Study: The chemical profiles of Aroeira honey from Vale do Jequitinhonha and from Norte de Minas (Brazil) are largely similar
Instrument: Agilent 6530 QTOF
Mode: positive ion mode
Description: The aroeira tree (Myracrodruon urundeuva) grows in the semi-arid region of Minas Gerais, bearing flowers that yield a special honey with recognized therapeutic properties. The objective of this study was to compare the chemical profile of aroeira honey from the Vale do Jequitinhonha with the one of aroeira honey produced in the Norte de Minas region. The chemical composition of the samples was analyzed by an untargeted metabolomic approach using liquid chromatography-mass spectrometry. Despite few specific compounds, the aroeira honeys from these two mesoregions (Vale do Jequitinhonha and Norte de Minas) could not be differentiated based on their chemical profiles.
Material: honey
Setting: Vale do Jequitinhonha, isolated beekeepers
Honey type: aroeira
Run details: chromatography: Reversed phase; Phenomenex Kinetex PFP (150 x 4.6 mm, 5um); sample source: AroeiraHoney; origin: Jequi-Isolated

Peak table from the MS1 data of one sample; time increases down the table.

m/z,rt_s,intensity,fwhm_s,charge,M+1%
477.822,651,1.0e3,45,-,-
150.125,651,1.7e3,10,-,-
427.104,651,9.3e2,8,-,-
167.073,651,9.1e2,5,-,-
313.177,651,8.8e2,6,-,-
205.124,652,1.8e3,4,-,-
307.085,652,1.1e3,4,-,-
278.081,652,1.1e3,4,-,-
372.219,652,9.1e2,6,-,-
177.129,652,8.9e2,3,-,-
438.238,653,3.1e3,4,-,-
400.219,653,1.4e3,5,-,-
301.196,653,1.3e3,3,-,-
123.117,653,1.1e3,7,-,-
132.081,653,1.1e3,13,-,-
104.107,653,9.0e2,31,-,-
303.178,653,8.8e2,6,-,-
109.103,654,1.3e3,5,-,-
265.026,654,1.3e3,6,-,-
135.117,654,1.1e3,10,-,-
216.980,654,9.3e2,8,-,-
345.153,654,9.2e2,5,-,-
365.120,654,2.9e3,3,-,-
439.187,654,1.4e3,4,-,-
241.105,654,1.4e3,4,-,-
325.213,654,1.3e3,2,-,-
147.079,654,1.0e3,11,-,-
152.984,654,8.8e2,15,-,-
352.213,655,1.7e3,5,-,-
265.105,655,1.4e3,12,-,-
175.006,655,1.3e3,5,-,-
122.132,655,1.1e3,5,-,-
137.965,655,1.0e3,18,-,-
257.073,655,1.0e3,5,-,-
170.998,655,9.5e2,17,-,-
195.101,655,8.6e2,4,-,-
311.139,655,9.1e2,7,-,-
456.183,656,2.2e3,6,-,-
387.160,656,1.4e3,6,-,-
167.106,656,1.4e3,7,-,-
241.141,656,1.2e3,2,-,-
109.076,656,1.9e3,36,-,-
186.149,656,1.9e3,27,-,-
504.301,656,1.3e3,4,-,-
162.113,656,1.2e3,3,-,-
309.127,656,1.1e3,12,-,-
253.104,657,1.4e3,7,-,-
122.056,657,1.0e3,4,-,-
269.068,657,1.0e3,6,-,-
305.161,657,9.7e2,6,-,-
347.205,657,2.9e3,14,-,-
318.166,657,2.1e3,6,2,31
382.150,657,1.6e3,35,-,-
283.115,657,1.2e3,8,-,-
335.102,658,2.7e3,6,-,-
315.157,658,2.6e3,14,-,-
293.131,658,1.4e3,3,-,-
265.022,658,1.2e3,8,-,-
284.125,658,1.1e3,4,-,-
152.903,658,1.1e3,12,-,-
166.095,658,1.0e3,3,-,-
282.113,658,9.5e2,5,-,-
284.129,658,1.1e3,4,-,-
289.128,658,1.1e3,7,-,-
273.096,658,9.7e2,8,-,-
111.093,658,9.7e2,6,-,-
265.101,658,9.4e2,4,-,-
227.109,658,9.3e2,5,-,-
170.995,658,9.0e2,13,-,-
233.115,658,8.9e2,5,-,-
319.088,659,3.2e3,5,-,-
325.106,659,1.8e3,3,-,-
245.079,659,1.4e3,5,-,-
257.102,659,1.3e3,4,-,-
376.082,659,1.3e3,3,-,-
149.096,659,1.2e3,12,-,-
159.086,659,1.2e3,6,-,-
233.135,659,9.7e2,5,-,-
344.136,659,9.4e2,5,-,-
239.128,659,9.3e2,9,-,-
317.121,659,1.2e3,8,-,-
427.099,659,1.2e3,11,-,-
382.144,659,1.0e3,6,-,-
175.115,659,1.0e3,7,-,-
627.323,659,9.4e2,2,-,-
205.085,659,9.4e2,5,-,-
287.120,659,9.1e2,4,-,-
353.303,659,9.0e2,23,-,-
281.046,659,8.9e2,10,-,-
361.143,659,8.8e2,7,-,-
371.169,660,1.9e3,6,-,-
348.087,660,1.6e3,14,-,-
150.120,660,1.5e3,5,-,-
217.109,660,1.2e3,8,-,-
283.121,660,9.6e2,7,-,-
112.007,660,9.2e2,7,-,-
110.072,660,1.1e3,6,-,-
363.110,660,9.8e2,5,-,-
187.088,661,2.0e3,4,-,-
453.343,661,1.1e3,3,-,-
139.077,661,9.2e2,8,-,-
136.112,661,1.8e3,62,-,-
475.324,661,1.2e3,5,-,-
275.117,661,1.1e3,5,-,-
241.072,661,1.1e3,5,-,-
321.131,662,3.4e3,4,1,22
189.125,662,1.1e3,5,-,-
327.135,662,1.2e3,5,-,-
188.070,662,1.1e3,5,-,-
376.129,662,1.1e3,5,-,-
213.044,662,9.6e2,11,-,-
355.174,663,2.2e3,5,-,-
247.131,663,1.9e3,5,-,-
348.125,663,1.4e3,11,-,-
128.144,663,1.3e3,8,-,-
194.117,663,1.0e3,15,-,-
323.138,663,2.2e3,4,-,-
145.122,663,1.0e3,4,-,-
167.036,663,9.8e2,7,-,-
243.122,664,1.9e3,5,-,-
245.091,664,1.8e3,4,-,-
133.061,664,1.1e3,10,-,-
289.124,664,1.1e3,6,-,-
483.178,664,9.1e2,21,-,-
344.150,664,2.2e3,9,-,-
239.089,664,9.8e2,5,-,-
167.033,664,9.6e2,12,-,-
481.264,664,8.7e2,7,-,-
397.141,665,3.3e3,3,1,24
209.114,665,1.2e3,6,-,-
162.114,665,1.1e3,15,-,-
351.133,665,1.1e3,4,-,-
121.095,665,1.0e3,7,-,-
309.126,665,9.8e2,13,-,-
617.148,665,9.2e2,4,-,-
228.067,665,8.9e2,3,-,-
365.110,666,2.4e3,8,-,-
110.070,666,1.1e3,3,-,-
186.151,666,1.1e3,5,-,-
111.045,666,1.0e3,36,-,-
307.113,666,9.6e2,15,-,-
216.122,666,9.5e2,6,-,-
149.113,666,9.3e2,11,-,-
387.096,666,2.8e3,4,1,24
303.120,666,2.0e3,4,-,-
345.155,666,1.4e3,5,-,-
351.137,666,1.3e3,3,-,-
305.157,666,1.3e3,11,-,-
407.125,666,8.9e2,5,-,-
345.150,667,1.4e3,4,-,-
369.063,667,1.2e3,22,-,-
289.129,667,1.2e3,14,-,-
132.082,667,8.9e2,16,-,-
201.080,668,1.8e3,7,-,-
120.044,668,1.1e3,3,-,-
133.049,668,8.9e2,3,-,-
285.132,668,1.5e3,5,-,-
116.977,668,1.3e3,3,-,-
305.100,668,1.2e3,4,-,-
386.147,668,1.0e3,7,-,-
120.907,668,9.8e2,5,-,-
247.086,669,2.0e3,7,-,-
114.951,669,1.1e3,10,-,-
109.028,669,1.1e3,16,-,-
234.148,669,9.1e2,17,-,-
334.160,669,8.9e2,5,-,-
274.170,669,2.1e3,6,-,-
105.070,669,1.6e3,10,-,-
217.052,669,1.3e3,8,-,-
133.064,669,1.0e3,7,-,-
151.112,670,1.8e3,7,-,-
148.040,670,1.8e3,5,-,-
133.100,670,1.3e3,13,-,-
366.146,670,1.2e3,5,-,-
348.161,670,1.1e3,4,-,-
333.155,670,2.9e3,5,-,-
340.179,670,2.4e3,5,2,36
229.141,670,1.3e3,12,-,-
139.074,670,9.2e2,8,-,-
289.091,670,8.8e2,6,-,-
141.093,670,8.8e2,8,-,-
683.326,671,3.4e3,3,1,46
657.367,671,2.5e3,5,1,39
161.060,671,1.8e3,26,-,-
120.046,671,1.8e3,2,-,-
444.245,671,1.7e3,4,-,-
221.079,671,1.2e3,6,-,-
267.114,671,1.1e3,6,-,-
325.273,671,9.2e2,11,-,-
350.099,671,9.1e2,6,-,-
216.980,671,8.7e2,16,-,-
362.218,671,2.5e3,3,-,-
287.147,671,1.7e3,16,-,-
445.175,671,1.5e3,5,-,-
548.328,671,1.2e3,3,-,-
517.225,671,9.8e2,5,-,-
123.117,672,2.2e3,7,-,-
182.191,672,1.7e3,7,-,-
268.066,672,1.7e3,19,-,-
459.167,672,1.4e3,4,-,-
237.107,672,9.5e2,5,-,-
387.162,672,2.8e3,6,1,28
371.165,672,2.2e3,10,-,-
305.063,672,1.8e3,4,-,-
483.177,672,1.7e3,6,-,-
269.136,672,1.2e3,6,-,-
331.176,672,1.1e3,4,-,-
387.194,672,1.0e3,7,-,-
133.051,672,9.3e2,4,-,-
298.146,673,9.3e2,7,-,-
269.066,673,8.8e2,4,-,-
160.991,673,3.0e3,4,-,-
165.093,673,1.8e3,7,-,-
321.128,673,1.4e3,13,-,-
350.103,673,1.3e3,20,-,-
127.074,673,1.2e3,21,-,-
137.097,673,1.0e3,4,-,-
151.074,673,8.9e2,5,-,-
100.933,674,1.6e3,41,-,-
105.034,674,1.3e3,17,-,-
349.181,674,1.0e3,5,-,-
281.137,674,9.5e2,5,-,-
223.068,674,8.7e2,5,-,-
299.139,675,3.0e3,3,-,-
287.151,675,1.7e3,3,-,-
170.997,675,1.0e3,19,-,-
243.941,675,9.5e2,49,-,-
283.115,675,9.9e2,12,-,-
317.152,676,1.0e3,3,-,-
122.055,676,9.2e2,10,-,-
239.126,676,1.5e3,10,-,-
122.129,676,1.4e3,8,-,-
144.102,676,1.2e3,14,-,-
163.120,676,1.2e3,5,-,-
207.033,676,1.0e3,17,-,-
253.104,677,2.6e3,6,-,-
144.045,677,1.5e3,6,-,-
133.059,677,1.0e3,6,-,-
132.101,677,9.9e2,24,-,-
309.131,677,9.7e2,3,-,-
167.107,677,9.6e2,10,-,-
126.949,677,9.5e2,20,-,-
109.102,677,2.4e3,15,-,-
118.066,677,1.7e3,9,-,-
217.106,677,1.4e3,27,-,-
149.059,678,1.8e3,5,-,-
369.059,678,1.4e3,11,-,-
244.942,678,2.0e3,34,-,-
253.145,678,1.0e3,4,-,-
373.188,678,9.2e2,6,-,-
129.103,679,1.8e3,10,-,-
287.150,679,1.5e3,4,-,-
198.127,679,1.4e3,11,-,-
137.060,679,8.7e2,13,-,-
267.120,679,2.7e3,6,-,-
245.077,679,1.1e3,7,-,-
234.147,679,9.9e2,7,-,-
317.157,679,9.5e2,5,-,-
271.116,679,8.7e2,6,-,-
227.129,680,1.6e3,4,-,-
135.118,680,1.1e3,9,-,-
161.063,680,1.1e3,5,-,-
153.130,680,1.1e3,8,-,-
299.110,680,1.0e3,5,-,-
289.124,680,9.4e2,4,-,-
133.066,680,8.6e2,19,-,-
271.152,680,1.9e3,6,-,-
111.088,680,1.1e3,7,-,-
313.178,680,9.6e2,8,-,-
134.894,681,1.4e3,7,-,-
122.135,681,1.1e3,7,-,-
150.126,681,2.0e3,35,-,-
370.174,681,1.7e3,5,-,-
201.123,681,1.5e3,52,-,-
116.976,681,1.2e3,31,-,-
165.092,681,1.2e3,6,-,-
343.141,681,1.0e3,5,-,-
372.154,681,8.9e2,3,-,-
133.050,681,8.7e2,5,-,-
362.190,682,3.1e3,5,2,39
701.393,682,1.6e3,4,-,-
441.803,682,1.3e3,24,-,-
179.071,682,8.9e2,13,-,-
361.179,682,8.8e2,7,-,-
388.164,682,1.9e3,6,-,-
162.113,682,1.1e3,7,-,-
387.160,683,2.7e3,7,-,-
141.090,683,1.3e3,5,-,-
151.076,683,9.4e2,7,-,-
151.110,683,8.8e2,4,-,-
420.202,683,2.6e3,7,-,-
239.091,683,1.7e3,5,-,-
348.124,683,1.5e3,17,-,-
137.962,683,1.2e3,3,-,-
110.071,683,1.1e3,27,-,-
285.129,683,1.0e3,4,-,-
417.208,683,1.0e3,5,-,-
311.141,683,1.0e3,18,-,-
124.991,683,9.1e2,4,-,-
264.055,684,2.7e3,4,-,-
367.144,684,2.5e3,4,-,-
632.261,684,2.4e3,6,1,43
210.967,684,2.1e3,4,-,-
252.059,684,9.9e2,4,-,-
597.310,684,3.3e3,4,1,29
108.057,684,2.7e3,5,-,-
232.066,684,2.0e3,5,-,-
483.169,684,1.7e3,3,-,-
287.149,684,1.6e3,7,-,-
363.117,684,1.6e3,17,-,-
191.000,684,1.5e3,4,-,-
122.130,684,1.4e3,13,-,-
193.017,684,1.4e3,4,-,-
262.977,684,1.4e3,4,-,-
387.054,684,1.4e3,3,-,-
393.119,684,1.3e3,4,-,-
421.205,684,1.3e3,7,-,-
250.075,684,1.3e3,4,-,-
271.089,684,1.2e3,4,-,-
261.045,684,1.2e3,13,-,-
207.029,684,1.2e3,7,-,-
320.116,684,1.2e3,4,-,-
163.038,684,1.2e3,8,-,-
287.017,684,1.1e3,4,-,-
167.035,684,1.1e3,25,-,-
213.042,684,1.1e3,9,-,-
223.094,684,1.0e3,6,-,-
451.019,684,9.8e2,3,-,-
455.031,684,9.6e2,4,-,-
289.096,684,8.7e2,3,-,-
375.148,685,2.7e3,4,-,-
225.016,685,2.2e3,5,-,-
414.270,685,1.6e3,10,-,-
247.085,685,1.6e3,6,-,-
537.144,685,1.6e3,3,-,-
249.077,685,1.5e3,4,-,-
177.993,685,1.5e3,4,-,-
222.024,685,1.4e3,4,-,-
105.034,685,1.4e3,5,-,-
385.083,685,1.3e3,4,-,-
382.149,685,1.2e3,13,-,-
427.102,685,1.2e3,5,-,-
654.246,685,1.1e3,3,-,-
299.106,685,1.0e3,4,-,-
218.036,685,9.5e2,3,-,-
325.155,685,9.2e2,3,-,-
130.066,685,3.4e3,5,-,-
210.969,685,2.3e3,4,-,-
220.028,685,1.9e3,5,-,-
163.007,685,1.4e3,4,-,-
178.999,685,1.3e3,6,-,-
335.608,685,1.2e3,3,-,-
277.101,685,1.1e3,5,-,-
347.171,685,1.1e3,6,-,-
379.281,685,1.0e3,16,-,-
269.061,685,1.0e3,4,-,-
295.117,685,9.2e2,7,-,-
194.997,685,9.1e2,3,-,-
309.202,685,8.9e2,6,-,-
193.121,686,3.3e3,4,-,-
261.131,686,1.9e3,37,-,-
240.994,686,1.4e3,5,-,-
107.049,686,1.2e3,5,-,-
488.271,686,1.8e3,4,-,-
309.123,686,1.7e3,10,-,-
254.113,686,1.7e3,4,-,-
193.049,686,1.6e3,5,-,-
245.080,686,1.4e3,10,-,-
174.092,686,1.2e3,5,-,-
372.171,686,9.5e2,4,-,-
253.100,686,8.9e2,4,-,-
198.128,687,1.5e3,30,-,-
235.097,687,1.3e3,5,-,-
339.227,687,1.3e3,10,-,-
279.160,687,1.3e3,19,-,-
135.116,687,8.6e2,10,-,-
111.090,687,1.4e3,17,-,-
365.106,687,1.3e3,10,-,-
155.107,687,9.7e2,8,-,-
339.234,687,9.4e2,6,-,-
382.145,687,9.1e2,3,-,-
383.196,688,1.6e3,4,-,-
100.958,688,1.5e3,6,-,-
109.074,688,1.5e3,8,-,-
172.037,688,1.1e3,3,-,-
311.137,688,1.0e3,9,-,-
151.112,688,8.9e2,7,-,-
216.979,688,8.7e2,7,-,-
391.282,689,1.2e3,7,-,-
153.139,689,9.4e2,6,-,-
144.045,690,1.4e3,5,-,-
279.156,690,1.2e3,3,-,-
334.150,690,1.1e3,3,-,-
350.100,690,9.0e2,5,-,-
373.180,690,8.7e2,6,-,-
349.183,690,1.1e3,4,-,-
153.019,690,1.0e3,5,-,-
255.116,690,9.9e2,7,-,-
352.099,691,1.1e3,10,-,-
172.040,691,1.6e3,8,-,-
